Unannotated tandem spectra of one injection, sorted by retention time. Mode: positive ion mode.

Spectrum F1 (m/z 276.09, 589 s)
strong (>30%): 258.1491
medium (5-30%): 259.0789 257.1151 240.0592 234.1267 232.1040 231.1320 230.0880 216.0170
weak (<5%): 229.1850 217.1978 188.2039

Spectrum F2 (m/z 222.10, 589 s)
strong (>30%): 204.0080 147.9727
medium (5-30%): 204.9830 202.9695 194.1236 176.0616 130.0745 87.9578

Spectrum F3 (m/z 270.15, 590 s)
strong (>30%): 252.1064 234.0720 224.1200 210.0952 170.0349
medium (5-30%): 252.9647 242.0089 226.1208 210.9625 208.0368 202.1059 198.1541 196.0645 184.0590 158.0875

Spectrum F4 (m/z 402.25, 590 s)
strong (>30%): 384.1670
medium (5-30%): 385.2329 366.9954 366.2383 358.2558 236.1058
weak (<5%): 356.1235 340.2396

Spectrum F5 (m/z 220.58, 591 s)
strong (>30%): 202.9526 201.9639 174.0555
medium (5-30%): 193.1171 192.0217 190.1739 178.9483 178.0866 176.9801 176.0029 174.9803 161.0440 147.9551
weak (<5%): 126.0902

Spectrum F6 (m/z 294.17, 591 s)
strong (>30%): 277.0021 276.0845 252.0030
medium (5-30%): 275.1071 262.0276 258.0014 250.0171 249.1602 248.0861 233.9469 230.2044 179.1107 174.0803 118.9406
weak (<5%): 266.0753 259.1174 160.9654

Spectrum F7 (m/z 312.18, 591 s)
strong (>30%): 294.1024
medium (5-30%): 295.1078 284.0796 280.1350 276.9051 276.1146 270.0909 268.0492 266.1900 256.1034 252.2258 250.0887 192.0646 184.0486

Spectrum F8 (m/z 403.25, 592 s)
strong (>30%): 385.1765
medium (5-30%): 386.2105 384.3079 367.1612 359.1585 357.1062 237.1481 236.1180

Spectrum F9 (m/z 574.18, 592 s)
strong (>30%): 556.2014 555.2639
medium (5-30%): 565.3305 557.2046 551.5634 541.3058 539.1276 538.2196 530.2267 529.3326 528.3848 527.3472 520.4588 511.2008 494.2112 446.1982 260.0343
weak (<5%): 513.2337 512.2898 484.4694 397.8225 339.2588

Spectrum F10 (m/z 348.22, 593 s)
strong (>30%): 330.0815
medium (5-30%): 331.1250 329.2335 320.1415 316.0227 312.1523 304.2333 302.1108 288.2429 248.2065 220.1987
weak (<5%): 286.1580 274.1228

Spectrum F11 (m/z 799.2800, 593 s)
strong (>30%): 781.1260
medium (5-30%): 783.0587 781.8049 780.0003 767.9861 767.2542 762.9972 755.3707 747.8532 737.1293 719.2399 711.5726 375.9355
weak (<5%): 787.5659 763.9457 753.3766

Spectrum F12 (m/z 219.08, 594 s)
strong (>30%): 147.0021
medium (5-30%): 200.9812

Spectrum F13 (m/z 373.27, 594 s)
strong (>30%): 188.1358
medium (5-30%): 356.1496 355.0835 155.9698 138.1078

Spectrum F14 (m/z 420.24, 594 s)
strong (>30%): 402.1534
medium (5-30%): 410.9037 403.1139 385.0902 384.1127 376.1747 373.9771 360.2122 358.2570
weak (<5%): 392.1816 374.8768

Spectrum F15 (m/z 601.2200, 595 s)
strong (>30%): 583.1954
medium (5-30%): 591.6627 584.2576 582.3406 568.4641 565.1072 557.1364 556.2080 555.2460 539.4325 537.2321 511.1570
weak (<5%): 571.1563 570.3303 566.1659 558.2529 546.4850 540.2122 456.3224

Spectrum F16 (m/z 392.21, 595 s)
strong (>30%): 374.1318 334.2102
medium (5-30%): 375.0594 356.0263 348.1384 346.1546 332.0559 259.1359

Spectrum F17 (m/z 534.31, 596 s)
strong (>30%): 517.0456 516.0217
medium (5-30%): 517.6925 502.2758 499.0985 498.2916 490.1275 489.2027 488.3174
weak (<5%): 515.0793 473.1824 472.2028 406.3091

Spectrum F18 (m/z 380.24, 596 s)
strong (>30%): 362.0845
medium (5-30%): 371.2607 363.0502 344.1632 336.1597 334.0682 320.2894 318.2344 210.1405 180.1029
weak (<5%): 348.1621 335.1915

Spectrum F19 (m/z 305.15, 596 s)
strong (>30%): 287.0554 205.1063 204.1442
medium (5-30%): 287.9683 286.1603 277.0594 273.1852 262.1547 261.0995 260.2232 259.0587 245.1468 244.0307
weak (<5%): 275.2527 269.1315 258.1860 246.2273

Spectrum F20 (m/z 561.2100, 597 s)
strong (>30%): 543.1748 542.2964
medium (5-30%): 551.6835 544.2051 529.0498 525.9361 525.1577 524.1619 518.3892 517.1685 516.3047 515.0996 502.2934 499.2314 497.2703
weak (<5%): 552.3437 484.1404 453.8955

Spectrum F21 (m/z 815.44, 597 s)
strong (>30%): 797.1951
medium (5-30%): 806.1412 798.2178 784.6683 783.1878 779.8664 779.1235 771.2457 761.2112 739.8021 735.2565 730.2217 720.5370
weak (<5%): 778.3995 771.8138 768.9296 753.4265 734.0204 655.2463 641.0137 592.2551 298.2208

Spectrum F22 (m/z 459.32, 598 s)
strong (>30%): 442.1526 441.1240
medium (5-30%): 440.2334 427.0066 424.1391 423.1109 416.2107 415.2361 414.1126 413.0363 395.1527
weak (<5%): 449.5122 398.3484 379.1085 351.1743

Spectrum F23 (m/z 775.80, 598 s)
strong (>30%): 758.1687 757.2532
medium (5-30%): 759.3359 745.3759 740.3130 739.3412 732.2785 731.2899 729.3260 722.3636 721.4824 714.1857 678.2888 658.1815 646.9581 641.1020
weak (<5%): 767.1903 741.2742 738.1180 730.1613 659.4239 398.4249

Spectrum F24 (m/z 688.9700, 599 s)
strong (>30%): 671.1929 670.2433 644.3226
medium (5-30%): 673.1833 662.3307 657.1983 656.2744 653.0884 652.2253 645.4116 643.2523 642.1035 634.9522 627.3987 626.3621 614.2026 609.3842 606.9970 595.0251 560.2178 526.5229 492.1007

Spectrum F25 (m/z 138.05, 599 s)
strong (>30%): 119.9273 109.8693 96.0288
medium (5-30%): 120.8980 96.8710 95.0531
weak (<5%): 97.9590

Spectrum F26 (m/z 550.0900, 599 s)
strong (>30%): 532.2252 531.1951
medium (5-30%): 540.4844 533.2991 518.3276 517.1443 514.1937 513.2650 506.1134 505.1890 504.2051 503.2733 496.2166 488.1512 487.1904
weak (<5%): 515.1313 486.2814 367.0995

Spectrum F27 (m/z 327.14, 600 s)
strong (>30%): 309.0745
medium (5-30%): 310.1511 298.9896 291.0932 283.0482 282.1712 281.1048
weak (<5%): 295.1298 273.2324

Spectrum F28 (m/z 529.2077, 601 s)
strong (>30%): 512.1371 501.2845 484.1881 338.1335 321.1392
medium (5-30%): 511.1714 510.2930 495.0874 483.0794 466.0999

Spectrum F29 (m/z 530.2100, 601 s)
strong (>30%): 513.1651 512.1528 502.1831 501.2651 484.2023 338.0919 321.1248
medium (5-30%): 511.3199 495.0263 494.0723 485.1791 483.1169 466.0963 339.0283 322.1261
weak (<5%): 500.7389

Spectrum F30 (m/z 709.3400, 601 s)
strong (>30%): 691.2080
medium (5-30%): 700.3068 692.0623 677.9009 673.2611 672.6335 665.3672 663.2469 645.2908
weak (<5%): 647.0378 639.3231 629.0352 628.2289 512.1900

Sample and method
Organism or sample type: Spheciospongia vesparium
MS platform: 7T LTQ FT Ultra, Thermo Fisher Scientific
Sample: method: reverse phase LC, positive ESI, FT-ICR; treatment: exhalent seawater; material: seawater dissolved organic matter extract; setting: near-shore hard bottom reef
Data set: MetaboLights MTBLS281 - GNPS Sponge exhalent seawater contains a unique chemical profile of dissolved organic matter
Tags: Coral reef sea water
Accession: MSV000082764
